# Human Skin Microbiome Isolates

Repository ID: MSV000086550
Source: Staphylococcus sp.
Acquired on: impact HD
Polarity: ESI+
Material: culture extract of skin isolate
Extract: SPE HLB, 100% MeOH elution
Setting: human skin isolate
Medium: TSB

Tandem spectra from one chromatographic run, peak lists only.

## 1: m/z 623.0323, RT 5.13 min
[125.9661,43]
[269.9238,49]
[287.9359,43]
[289.9313,61]
[290.9153,55]
[291.9280,40]
[329.9488,36]
[331.9435,123]
[333.9396,50]
[351.9516,96]
[353.9478,41]
[373.9565,47]
[393.9635,234]
[395.9583,54]
[413.9702,144]
[415.9666,140]
[455.9828,204]
[457.9795,62]
[475.9889,227]
[477.9847,374]
[478.9802,44]
[540.0033,1000]
[541.0069,86]
[558.0148,348]
[559.0178,37]
[623.0317,839]

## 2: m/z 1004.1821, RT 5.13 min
[120.0536,36]
[212.0861,186]
[230.0613,32]
[247.0891,71]
[326.1368,32]
[327.1201,182]
[344.1469,1000]
[345.1493,164]
[362.0918,57]
[509.1670,113]
[608.2366,61]
[644.2644,68]

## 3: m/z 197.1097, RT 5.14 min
[70.0311,368]
[72.0472,181]
[92.9906,56]
[98.0314,608]
[100.0466,98]
[111.9985,75]
[124.0861,510]
[126.0527,64]
[127.0613,45]
[137.0461,99]
[141.1148,183]
[148.9896,45]
[153.0429,151]
[154.0515,1000]
[169.1122,346]
[195.0936,75]
[197.1101,334]

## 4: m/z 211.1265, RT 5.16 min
[68.0165,52]
[70.0319,744]
[72.0120,218]
[86.0650,397]
[96.0155,72]
[98.0302,778]
[99.0339,53]
[110.0339,111]
[114.0639,350]
[121.0067,73]
[127.0621,76]
[138.1038,853]
[139.1059,66]
[148.0818,58]
[153.0424,174]
[154.0507,1000]
[155.0576,80]
[155.1313,327]
[166.1011,56]
[169.0769,53]
[183.1287,408]
[185.0518,61]
[194.0972,90]
[209.1147,64]
[211.1253,944]

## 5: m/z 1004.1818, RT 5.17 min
[212.0853,168]
[247.0892,69]
[326.1389,32]
[327.1191,192]
[344.1471,1000]
[345.1498,170]
[362.0954,44]
[509.1669,83]
[608.2385,59]
[644.2612,38]

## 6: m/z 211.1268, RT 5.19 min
[70.0312,761]
[72.0124,130]
[72.0477,51]
[86.0648,442]
[92.9918,81]
[98.0314,879]
[109.0612,56]
[114.0639,479]
[124.0880,48]
[125.0447,55]
[127.0603,73]
[137.0473,85]
[138.1026,536]
[139.1061,53]
[140.1188,68]
[150.0427,68]
[153.0428,242]
[154.0505,1000]
[155.0553,94]
[155.1332,99]
[166.1012,49]
[167.0393,55]
[183.1295,177]
[194.1001,97]
[211.1260,661]

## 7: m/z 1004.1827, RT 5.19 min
[120.0548,39]
[212.0858,187]
[230.0601,34]
[247.0895,81]
[326.1342,33]
[327.1201,135]
[328.1210,36]
[344.1470,1000]
[345.1496,209]
[362.0935,64]
[509.1660,105]
[510.1799,31]
[608.2399,63]
[644.2616,89]

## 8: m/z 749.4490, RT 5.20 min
[86.0654,1000]
[87.0704,84]
[120.0528,87]
[129.0779,288]
[143.0941,215]
[201.1028,133]
[229.1036,120]
[230.1333,222]
[258.1322,234]
[263.1239,89]
[275.1908,105]
[284.1289,203]
[302.1433,819]
[303.1408,133]
[330.1386,820]
[331.1438,117]
[342.1913,176]
[343.2260,125]
[371.2226,174]
[376.2480,85]
[399.2198,158]
[443.2273,115]
[444.2414,90]
[486.2513,189]
[489.3370,227]
[530.2635,79]
[599.3371,200]
[717.4454,163]

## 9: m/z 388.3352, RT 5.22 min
[70.0315,100]
[88.0459,39]
[114.0637,122]
[130.9762,34]
[132.0771,776]
[148.9915,45]
[150.0871,68]
[283.2503,1000]
[284.2549,183]
[388.3345,218]

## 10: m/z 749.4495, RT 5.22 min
[84.0496,99]
[86.0657,627]
[129.0775,354]
[143.0948,162]
[147.0905,90]
[201.1049,76]
[217.0455,108]
[230.1372,83]
[258.1315,252]
[259.1340,76]
[263.1230,79]
[275.1986,203]
[284.1284,124]
[286.1261,80]
[302.1419,748]
[303.1471,251]
[304.1395,75]
[330.1375,1000]
[331.1450,236]
[342.1947,102]
[371.2228,140]
[399.2121,84]
[443.2279,284]
[486.2539,127]
[489.3309,129]
[530.2627,81]
[599.3419,94]
[717.4495,116]

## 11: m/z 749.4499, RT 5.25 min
[84.0499,80]
[86.0653,561]
[129.0772,324]
[143.0948,197]
[160.0207,73]
[199.1596,80]
[201.1070,93]
[217.0465,76]
[230.1358,219]
[258.1301,266]
[284.1256,89]
[302.1412,673]
[303.1452,177]
[318.1345,94]
[330.1374,1000]
[331.1405,168]
[332.1379,76]
[342.1966,68]
[343.2241,188]
[346.1384,69]
[371.2203,96]
[376.2453,98]
[443.2314,206]
[486.2583,73]
[489.3389,146]
[599.3337,109]
[698.4130,101]
[717.4439,116]

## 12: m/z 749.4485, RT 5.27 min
[86.0654,703]
[129.0758,324]
[143.0925,124]
[171.0934,90]
[217.0460,215]
[229.0992,107]
[230.1370,199]
[258.1308,210]
[275.1944,115]
[284.1321,173]
[302.1409,835]
[303.1421,92]
[304.1417,87]
[318.1415,93]
[330.1377,1000]
[331.1425,213]
[332.1335,162]
[342.1886,91]
[343.2288,137]
[346.1315,75]
[371.2177,160]
[399.2182,116]
[443.2262,301]
[486.2522,153]
[489.3307,80]
[585.3200,96]
[599.3363,99]
[717.4481,122]

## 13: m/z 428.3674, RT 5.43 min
[83.0544,42]
[309.2682,1000]
[310.2714,255]
[428.3679,111]

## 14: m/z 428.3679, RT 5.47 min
[309.2683,1000]
[310.2700,228]
[311.2849,35]
[373.2265,34]
[428.3680,96]

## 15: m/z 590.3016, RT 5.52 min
[244.0684,59]
[311.2837,1000]
[312.2878,237]
[313.2906,36]
[510.3416,48]
[547.2861,43]

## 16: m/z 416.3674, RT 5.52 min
[119.0618,38]
[136.9050,50]
[283.2502,427]
[284.2561,134]
[297.2673,1000]
[298.2680,196]
[416.3643,95]

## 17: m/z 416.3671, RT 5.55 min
[136.9047,34]
[154.9202,32]
[192.9385,39]
[228.9645,35]
[246.9731,81]
[283.2510,1000]
[284.2541,197]
[297.2678,946]
[298.2703,212]
[299.2726,30]
[416.3656,111]

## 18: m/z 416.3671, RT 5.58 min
[136.9079,104]
[154.9221,59]
[192.9364,39]
[228.9647,61]
[246.9710,47]
[283.2502,1000]
[284.2539,285]
[297.2672,831]
[298.2681,156]
[416.3651,174]

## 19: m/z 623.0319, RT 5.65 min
[125.9662,40]
[269.9234,52]
[287.9350,44]
[289.9314,74]
[290.9156,49]
[291.9274,44]
[311.9355,36]
[329.9481,44]
[331.9442,120]
[333.9393,44]
[351.9513,97]
[353.9469,60]
[373.9559,43]
[393.9637,239]
[395.9597,48]
[413.9703,149]
[415.9655,135]
[455.9826,205]
[457.9774,72]
[475.9892,226]
[477.9854,384]
[478.9846,43]
[540.0043,1000]
[541.0051,106]
[558.0151,331]
[623.0320,813]

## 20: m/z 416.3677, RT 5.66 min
[70.0335,36]
[88.0456,38]
[114.0649,82]
[132.0767,630]
[133.0792,105]
[150.0906,62]
[251.0332,119]
[283.2495,70]
[307.0968,41]
[311.2840,1000]
[312.2857,231]
[313.2855,42]
[416.3665,205]

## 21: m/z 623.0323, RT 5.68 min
[269.9234,53]
[287.9371,43]
[289.9315,66]
[290.9162,46]
[291.9276,38]
[329.9481,42]
[331.9443,132]
[333.9404,43]
[351.9513,99]
[352.9363,36]
[353.9463,47]
[373.9554,43]
[393.9638,218]
[395.9611,43]
[413.9707,147]
[415.9675,139]
[455.9823,185]
[457.9796,61]
[475.9904,228]
[477.9855,412]
[540.0036,1000]
[541.0071,107]
[558.0153,337]
[619.4392,79]
[620.4436,101]
[623.0320,831]

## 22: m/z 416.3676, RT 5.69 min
[70.0307,45]
[88.0453,37]
[89.0300,42]
[109.0737,38]
[114.0615,55]
[132.0768,604]
[136.9129,32]
[150.0908,73]
[154.9182,35]
[210.9512,38]
[228.9648,35]
[246.9736,45]
[251.0307,65]
[283.2534,68]
[297.2658,47]
[307.1015,52]
[311.2835,1000]
[312.2871,252]
[313.2883,42]
[416.3649,119]

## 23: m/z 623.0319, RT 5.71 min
[125.9660,39]
[269.9243,48]
[289.9305,69]
[311.9353,37]
[329.9496,37]
[331.9453,97]
[333.9392,37]
[351.9506,83]
[353.9460,36]
[373.9568,40]
[393.9644,204]
[395.9593,44]
[413.9700,122]
[415.9684,125]
[455.9822,181]
[457.9791,54]
[475.9894,203]
[477.9855,390]
[478.9832,43]
[540.0040,1000]
[541.0084,89]
[558.0157,314]
[619.4404,90]
[620.4424,82]
[623.0318,852]

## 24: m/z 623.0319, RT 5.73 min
[287.9348,39]
[289.9304,56]
[290.9154,45]
[329.9492,38]
[331.9446,97]
[351.9523,88]
[353.9481,38]
[393.9644,209]
[413.9710,121]
[415.9669,113]
[455.9826,173]
[457.9786,59]
[475.9907,208]
[477.9852,356]
[540.0037,1000]
[541.0055,84]
[558.0148,329]
[619.4373,56]
[620.4409,77]
[623.0318,875]

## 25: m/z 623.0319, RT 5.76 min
[269.9238,39]
[289.9302,54]
[290.9154,40]
[331.9434,119]
[351.9517,77]
[353.9471,48]
[373.9571,40]
[393.9634,238]
[395.9596,40]
[413.9703,133]
[415.9661,135]
[455.9828,181]
[457.9781,69]
[475.9893,208]
[477.9846,370]
[478.9844,43]
[540.0034,1000]
[541.0049,94]
[558.0145,330]
[623.0319,852]

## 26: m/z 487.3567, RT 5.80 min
[305.1482,17]
[485.1076,129]
[487.3560,1000]

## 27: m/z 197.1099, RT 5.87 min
[70.0315,502]
[72.0461,177]
[98.0318,706]
[100.0457,104]
[112.0010,94]
[124.0852,390]
[141.1133,53]
[153.0431,136]
[154.0517,1000]
[155.0538,97]
[169.1109,318]
[180.0796,105]
[197.1079,300]

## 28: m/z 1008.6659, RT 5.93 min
[86.0662,129]
[199.1611,114]
[227.1588,280]
[229.1036,137]
[245.1715,100]
[324.2059,231]
[328.1776,204]
[342.1937,162]
[342.2156,147]
[360.2052,103]
[395.2570,134]
[437.2956,221]
[441.2655,454]
[442.2682,126]
[455.3059,375]
[456.3110,92]
[550.3829,145]
[554.3530,175]
[568.3928,324]
[569.3974,113]
[572.3626,108]
[667.4568,193]
[685.4510,1000]
[686.4545,373]
[895.5819,153]
[980.6766,94]
[990.6534,135]
[1008.6633,907]

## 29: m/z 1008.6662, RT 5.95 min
[86.0658,122]
[199.1629,164]
[201.1040,105]
[227.1596,232]
[229.1027,150]
[245.1715,140]
[324.2072,303]
[326.2334,100]
[328.1771,193]
[342.2139,142]
[437.2948,225]
[441.2652,519]
[442.2702,110]
[455.3044,351]
[456.3113,97]
[459.2782,96]
[550.3831,172]
[554.3540,173]
[568.3953,320]
[569.3972,106]
[649.4498,100]
[667.4547,195]
[683.4227,130]
[685.4493,1000]
[686.4548,357]
[895.5795,118]
[990.6554,103]
[1008.6647,800]

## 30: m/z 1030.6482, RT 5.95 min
[739.4421,8]
[786.4677,6]
[917.5748,9]
[1030.6464,1000]

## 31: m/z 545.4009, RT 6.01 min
[119.0577,24]
[349.1703,21]
[545.4022,1000]

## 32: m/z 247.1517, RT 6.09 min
[70.0323,72]
[83.0287,47]
[98.0293,60]
[107.0333,50]
[120.0546,453]
[124.0613,1000]
[148.0633,277]
[154.0504,258]
[165.0907,86]
[217.1124,45]

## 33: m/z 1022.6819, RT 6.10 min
[86.0660,103]
[199.1634,100]
[227.1590,289]
[229.1007,177]
[326.2335,101]
[328.1782,229]
[338.2234,247]
[342.1942,90]
[356.2357,196]
[360.2040,146]
[395.2582,95]
[441.2662,503]
[451.3103,207]
[459.2779,90]
[469.3246,272]
[554.3525,122]
[564.3994,166]
[572.3604,110]
[582.4113,359]
[583.4159,94]
[681.4775,160]
[685.4497,1000]
[686.4525,446]
[687.4592,106]
[697.4429,99]
[909.5963,148]
[1004.6677,149]
[1022.6811,968]

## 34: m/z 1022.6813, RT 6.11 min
[199.1620,131]
[201.1053,101]
[227.1594,219]
[229.1021,148]
[245.1716,166]
[326.2326,107]
[328.1771,225]
[338.2238,251]
[342.1936,112]
[356.2353,152]
[395.2584,98]
[441.2661,444]
[451.3099,222]
[469.3232,318]
[554.3523,157]
[564.3994,142]
[572.3635,100]
[582.4103,315]
[583.4130,101]
[663.4689,112]
[681.4797,125]
[685.4504,1000]
[686.4525,360]
[687.4570,100]
[697.4377,119]
[909.5963,126]
[1004.6677,130]
[1022.6807,873]

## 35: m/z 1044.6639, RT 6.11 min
[800.4802,7]
[1044.6631,1000]

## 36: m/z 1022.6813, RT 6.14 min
[86.0655,116]
[199.1625,123]
[201.1055,92]
[227.1598,296]
[229.1025,125]
[245.1702,129]
[328.1763,214]
[338.2241,270]
[342.1933,154]
[356.2349,200]
[360.2050,100]
[395.2582,106]
[441.2667,455]
[451.3126,242]
[469.3226,314]
[470.3263,89]
[554.3549,163]
[564.3987,143]
[582.4102,320]
[583.4138,103]
[667.4388,118]
[681.4821,139]
[685.4506,1000]
[686.4537,399]
[697.4381,106]
[909.5948,143]
[1004.6738,131]
[1022.6809,894]

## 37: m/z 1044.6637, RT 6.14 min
[707.4363,7]
[800.4844,6]
[1044.6637,1000]

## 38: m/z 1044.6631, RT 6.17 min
[801.4781,5]
[1044.6620,1000]

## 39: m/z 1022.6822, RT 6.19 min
[86.0652,142]
[199.1629,150]
[227.1594,346]
[229.1018,120]
[245.1725,97]
[326.2335,109]
[328.1765,237]
[338.2242,327]
[342.1928,151]
[356.2350,194]
[360.2052,143]
[395.2584,97]
[441.2663,603]
[442.2704,146]
[451.3128,261]
[459.2760,97]
[469.3250,364]
[554.3542,145]
[564.4026,121]
[582.4116,335]
[667.4402,98]
[681.4811,161]
[685.4511,1000]
[686.4536,378]
[697.4374,114]
[909.5923,128]
[1004.6727,120]
[1022.6811,758]

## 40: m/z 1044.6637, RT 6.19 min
[194.9843,7]
[707.4337,5]
[708.4398,7]
[800.4669,6]
[1044.6641,1000]

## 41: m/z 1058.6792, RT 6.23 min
[707.4324,6]
[814.4899,5]
[945.5938,5]
[1058.6787,1000]

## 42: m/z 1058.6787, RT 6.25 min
[1057.7306,7]
[1058.6786,1000]

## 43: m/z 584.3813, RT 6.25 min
[89.0296,44]
[133.0605,25]
[166.0673,35]
[177.0898,34]
[188.0813,19]
[333.1754,36]
[558.0182,106]
[581.3644,27]
[584.3798,1000]

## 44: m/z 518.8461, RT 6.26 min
[81.0382,103]
[85.0667,85]
[86.0657,432]
[95.0554,173]
[97.0723,158]
[102.0276,116]
[111.0894,186]
[123.0895,119]
[130.0258,193]
[132.0762,97]
[149.1103,95]
[154.1400,88]
[199.1620,249]
[200.1673,81]
[201.1041,140]
[205.1770,95]
[207.1936,81]
[213.1434,95]
[227.1603,236]
[228.1655,93]
[328.1771,286]
[342.2039,113]
[352.2332,141]
[370.2535,127]
[371.2600,97]
[441.2674,148]
[517.3220,132]
[518.8408,1000]

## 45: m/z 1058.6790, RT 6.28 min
[814.4963,5]
[1058.6790,1000]

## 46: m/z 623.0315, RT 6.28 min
[269.9248,43]
[287.9362,44]
[289.9308,74]
[291.9275,46]
[331.9434,110]
[333.9398,49]
[351.9511,90]
[353.9470,48]
[373.9562,39]
[393.9637,208]
[413.9695,143]
[415.9655,121]
[455.9823,216]
[457.9803,64]
[475.9899,232]
[477.9860,409]
[540.0035,1000]
[541.0088,99]
[558.0146,333]
[623.0317,948]

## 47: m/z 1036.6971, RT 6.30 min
[86.0659,112]
[199.1614,103]
[201.1053,88]
[227.1591,266]
[229.1025,129]
[245.1713,107]
[328.1771,207]
[342.1943,141]
[352.2404,234]
[360.2044,93]
[370.2517,155]
[441.2656,445]
[442.2693,106]
[465.3283,203]
[483.3388,265]
[554.3527,168]
[572.3647,91]
[578.4146,135]
[596.4249,296]
[597.4292,102]
[667.4376,100]
[685.4503,1000]
[686.4544,382]
[695.4976,134]
[711.4546,96]
[923.6140,128]
[1018.6884,126]
[1036.6964,837]

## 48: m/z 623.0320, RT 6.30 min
[269.9234,41]
[287.9342,40]
[289.9316,59]
[331.9431,123]
[333.9390,40]
[351.9514,78]
[353.9478,50]
[373.9557,41]
[393.9642,223]
[395.9621,43]
[413.9701,131]
[415.9658,134]
[455.9826,177]
[457.9793,69]
[475.9907,216]
[477.9853,376]
[478.9816,43]
[540.0040,1000]
[541.0058,101]
[558.0146,322]
[623.0314,937]

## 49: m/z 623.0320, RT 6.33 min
[269.9238,43]
[287.9356,41]
[289.9311,70]
[290.9142,39]
[291.9271,38]
[329.9499,40]
[331.9444,108]
[333.9399,39]
[351.9517,85]
[353.9482,48]
[373.9554,38]
[393.9634,233]
[395.9591,46]
[413.9708,163]
[415.9659,147]
[455.9828,213]
[457.9792,65]
[475.9914,242]
[477.9846,396]
[478.9827,43]
[540.0040,1000]
[541.0071,90]
[558.0153,335]
[623.0310,846]

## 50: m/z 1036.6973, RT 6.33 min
[86.0660,96]
[199.1611,130]
[227.1597,326]
[229.1024,152]
[245.1714,101]
[326.2361,95]
[328.1777,185]
[342.1933,139]
[352.2395,235]
[360.2041,117]
[370.2503,188]
[395.2593,103]
[441.2655,448]
[442.2686,104]
[465.3272,182]
[483.3394,286]
[554.3521,166]
[578.4165,126]
[596.4257,296]
[597.4311,104]
[667.4404,95]
[685.4495,1000]
[686.4532,413]
[695.4965,150]
[923.6110,125]
[1008.7048,91]
[1018.6918,93]
[1036.6937,780]

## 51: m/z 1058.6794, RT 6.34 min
[741.4523,9]
[1058.6781,1000]
